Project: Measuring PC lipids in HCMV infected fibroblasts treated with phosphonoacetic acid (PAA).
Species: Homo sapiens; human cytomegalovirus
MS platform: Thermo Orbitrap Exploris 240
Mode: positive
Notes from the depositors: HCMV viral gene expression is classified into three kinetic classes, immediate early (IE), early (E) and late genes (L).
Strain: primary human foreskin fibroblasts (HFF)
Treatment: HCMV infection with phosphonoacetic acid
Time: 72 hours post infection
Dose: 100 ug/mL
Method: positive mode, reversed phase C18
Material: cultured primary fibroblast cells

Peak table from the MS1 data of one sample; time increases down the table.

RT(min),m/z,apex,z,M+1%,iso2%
8.55,916.6784,1.3e5,1,71,-
8.55,240.2323,6.3e4,-,-,-
8.57,808.6208,4.1e5,1,45,-
8.57,690.6506,3.8e5,1,54,-
8.57,684.5692,3.1e5,1,51,-
8.57,823.6670,2.8e5,-,-,-
8.57,830.6030,1.4e5,-,-,-
8.57,283.2631,1.2e5,-,-,-
8.57,906.2587,1.1e5,-,-,-
8.57,642.5455,1.0e5,-,-,-
8.57,590.4781,8.1e4,-,-,-
8.58,800.6517,5.2e5,1,44,-
8.58,570.4576,1.0e5,-,-,-
8.58,732.5865,9.8e4,-,-,-
8.58,974.6040,6.9e4,-,-,-
8.60,825.6552,4.2e5,-,-,-
8.60,666.6386,3.4e5,1,42,-
8.60,826.6314,2.9e5,1,48,-
8.60,361.2737,2.3e5,-,-,-
8.60,854.6614,2.0e5,1,48,-
8.60,702.6396,1.7e5,-,-,-
8.60,601.5193,1.0e5,-,-,-
8.60,338.2841,1.0e5,-,-,-
8.60,439.4621,9.1e4,-,-,-
8.60,849.6539,7.8e4,-,-,-
8.60,539.5420,7.7e4,-,-,-
8.60,518.3840,6.4e4,-,-,-
8.61,618.5454,2.9e5,-,-,-
8.61,623.5010,1.8e5,-,-,-
8.61,608.5972,1.6e5,-,-,-
8.61,849.6831,1.5e5,-,-,-
8.61,688.6219,1.2e5,-,-,-
8.61,661.5954,1.1e5,-,-,-
8.61,274.2740,8.9e4,-,-,-
8.61,675.6119,6.1e4,-,-,-
8.63,885.7861,6.4e5,1,70,-
8.63,899.8021,6.1e5,1,71,-
8.63,694.6344,4.1e5,1,53,-
8.63,970.6536,3.2e5,-,-,-
8.63,708.6499,2.9e5,1,41,-
